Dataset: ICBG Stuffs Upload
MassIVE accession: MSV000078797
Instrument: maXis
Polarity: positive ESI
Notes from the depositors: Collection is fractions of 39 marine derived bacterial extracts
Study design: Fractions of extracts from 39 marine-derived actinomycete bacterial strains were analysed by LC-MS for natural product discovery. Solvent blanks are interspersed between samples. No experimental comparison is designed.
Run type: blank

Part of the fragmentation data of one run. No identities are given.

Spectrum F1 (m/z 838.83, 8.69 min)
226.95 100
362.93 30
158.96 29
430.91 19
294.94 16
468.80 15
172.06 14
419.25 14
124.87 13
217.11 13
429.35 13
325.12 12
399.23 12
70.16 12

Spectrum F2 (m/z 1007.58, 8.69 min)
939.60 100
940.59 95
226.96 43
158.96 33
939.70 28
506.85 20
760.85 19
766.74 19
175.95 18
362.91 18
430.94 18
491.31 17
807.48 17
500.39 17

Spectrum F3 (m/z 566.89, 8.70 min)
158.96 100
226.95 90
90.98 26
319.19 21
168.07 20
301.52 20
244.92 20
195.10 19
114.81 18
235.10 17
297.91 17
563.35 17
209.10 17
367.91 17

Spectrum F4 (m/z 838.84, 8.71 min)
226.95 100
362.93 43
430.92 21
294.93 16
363.92 15
836.53 14
405.23 12
165.16 12
701.83 12
444.36 11
88.46 11
375.25 11
226.99 11
148.36 10

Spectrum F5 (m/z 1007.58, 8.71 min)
939.59 100
226.95 84
940.59 69
986.97 69
311.14 23
639.43 22
349.18 21
771.61 21
357.08 20
362.94 20
624.79 20
715.41 20
981.18 19
399.19 18

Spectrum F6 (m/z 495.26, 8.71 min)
158.96 100
158.98 44
226.95 43
493.30 42
110.07 36
300.29 30
495.26 29
178.92 28
134.88 27
58.81 26
289.10 26
492.54 26
181.08 25
181.05 25

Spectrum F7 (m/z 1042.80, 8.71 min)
226.95 100
430.91 36
362.93 33
498.91 32
430.95 18
130.49 17
316.03 17
634.88 16
336.80 15
364.95 15
407.19 15
147.62 14
102.73 14
573.53 14

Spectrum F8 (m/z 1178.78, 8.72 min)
226.95 100
362.93 36
430.91 35
683.47 31
498.91 30
566.89 30
247.03 25
634.90 25
224.45 24
621.42 23
427.25 23
183.51 21
271.06 21
355.25 21

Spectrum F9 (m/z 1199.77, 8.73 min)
1199.77 100
200.95 10
933.53 10
158.97 9
76.07 9
789.94 9
227.96 9
647.56 9
1199.39 9
498.91 8
881.29 8
1073.65 8
910.77 8
923.62 8

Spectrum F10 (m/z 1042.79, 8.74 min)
226.95 100
362.93 43
566.87 40
158.96 28
430.91 28
977.42 20
498.90 19
226.99 17
231.12 17
324.26 17
327.22 16
241.08 16
795.94 15
517.28 15

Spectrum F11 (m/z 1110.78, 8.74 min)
226.95 100
430.92 40
362.92 39
158.96 37
370.78 30
566.91 29
67.18 28
450.22 28
685.40 26
595.79 25
268.84 25
427.32 25
499.90 25
667.06 25

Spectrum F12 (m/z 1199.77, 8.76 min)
1199.77 100
219.18 16
226.95 13
901.60 10
492.22 9
287.17 9
362.93 9
800.25 9
590.33 8
158.97 8
352.66 8
366.16 8
789.15 8
686.41 7

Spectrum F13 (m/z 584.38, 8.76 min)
584.38 100
582.38 62
158.97 58
581.07 36
122.06 33
123.04 31
499.40 31
581.01 30
559.33 30
282.28 28
255.13 27
508.56 27
447.37 26
584.12 26

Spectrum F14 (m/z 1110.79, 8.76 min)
226.95 100
430.92 30
362.93 29
302.07 27
498.90 25
634.87 25
162.09 24
158.96 23
437.17 23
294.93 22
106.69 21
571.02 21
411.93 20
631.78 20

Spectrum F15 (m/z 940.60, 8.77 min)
226.95 100
399.17 83
174.07 41
278.85 39
158.97 37
172.11 37
747.88 36
940.61 36
488.85 35
574.84 34
309.27 33
690.78 33
279.11 31
337.23 31

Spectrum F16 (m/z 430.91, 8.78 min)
158.96 100
226.95 39
106.04 38
416.37 36
429.32 31
100.94 27
159.97 27
311.30 27
431.25 27
128.58 26
322.86 23
428.34 23
276.08 22
389.28 22

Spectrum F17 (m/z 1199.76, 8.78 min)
1199.77 100
362.93 24
1199.90 17
226.96 16
922.56 13
65.60 10
351.14 10
808.37 10
420.88 10
569.33 10
147.07 9
1151.73 9
365.31 9
505.18 9

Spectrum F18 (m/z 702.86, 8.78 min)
226.95 100
158.97 79
362.93 28
545.92 19
69.74 18
90.97 17
281.15 17
479.26 16
699.96 16
430.91 15
78.10 15
154.58 15
77.71 15
207.13 15

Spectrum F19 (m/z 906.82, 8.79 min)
226.95 100
362.93 62
158.96 41
430.91 40
45.13 16
565.34 16
170.67 15
903.58 15
310.28 14
312.87 14
874.10 14
431.85 13
770.85 13
191.10 13

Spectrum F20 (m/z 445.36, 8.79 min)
445.37 100
373.29 76
387.22 65
211.13 57
214.58 57
180.50 53
377.27 53
188.98 51
445.25 49
375.27 47
122.40 42
281.09 42
445.40 42
179.00 41

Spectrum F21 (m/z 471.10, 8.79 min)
172.11 100
469.40 92
116.05 78
174.11 66
54.38 61
356.77 57
467.09 57
81.87 54
471.35 54
89.62 53
77.24 48
471.14 48
266.98 46
86.52 44

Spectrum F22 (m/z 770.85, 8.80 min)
226.95 100
158.96 74
767.66 34
362.92 32
396.47 25
170.06 21
430.91 21
712.72 20
737.51 18
741.49 18
748.85 18
749.82 18
227.96 17
770.71 17

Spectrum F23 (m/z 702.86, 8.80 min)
226.95 100
158.97 33
227.95 26
430.92 21
473.36 21
677.47 20
379.16 19
702.65 19
194.91 17
298.92 17
365.16 16
377.26 15
435.26 15
189.31 15

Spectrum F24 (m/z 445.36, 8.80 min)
445.36 100
121.99 38
177.09 34
401.26 32
445.26 29
373.24 28
207.98 28
443.14 28
217.08 26
262.86 26
175.02 25
45.08 24
403.21 24
443.35 24

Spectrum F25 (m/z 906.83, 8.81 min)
226.95 100
158.96 33
362.92 21
600.29 17
430.91 16
607.79 16
249.91 16
831.55 15
127.44 15
361.98 15
502.87 15
284.20 14
125.57 13
294.95 13

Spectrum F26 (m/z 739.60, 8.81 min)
381.30 100
739.67 99
382.30 90
739.45 57
736.45 50
231.41 45
590.35 42
245.08 39
317.21 39
582.90 39
545.37 38
657.36 37
117.33 36
172.12 35

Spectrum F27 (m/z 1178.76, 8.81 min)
226.95 100
362.93 67
498.90 65
430.91 62
294.93 53
270.97 46
566.88 46
566.97 37
935.77 34
160.97 33
181.31 33
636.86 32
632.90 31
391.34 30

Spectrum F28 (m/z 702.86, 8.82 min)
226.95 100
158.96 50
227.95 13
591.38 10
699.51 10
688.21 10
589.38 9
84.27 9
294.19 9
628.06 9
702.51 9
347.18 9
538.19 9
86.39 9

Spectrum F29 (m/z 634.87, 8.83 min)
226.95 100
158.96 70
633.15 50
635.15 30
153.56 19
70.28 18
632.35 18
548.48 17
73.31 17
268.16 17
203.57 16
177.09 16
167.03 16
263.13 16

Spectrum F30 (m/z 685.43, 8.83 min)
685.44 100
226.95 28
683.44 28
683.57 27
293.21 24
606.84 24
572.47 22
669.18 22
683.63 22
649.94 21
638.75 20
447.30 20
517.90 20
571.07 19
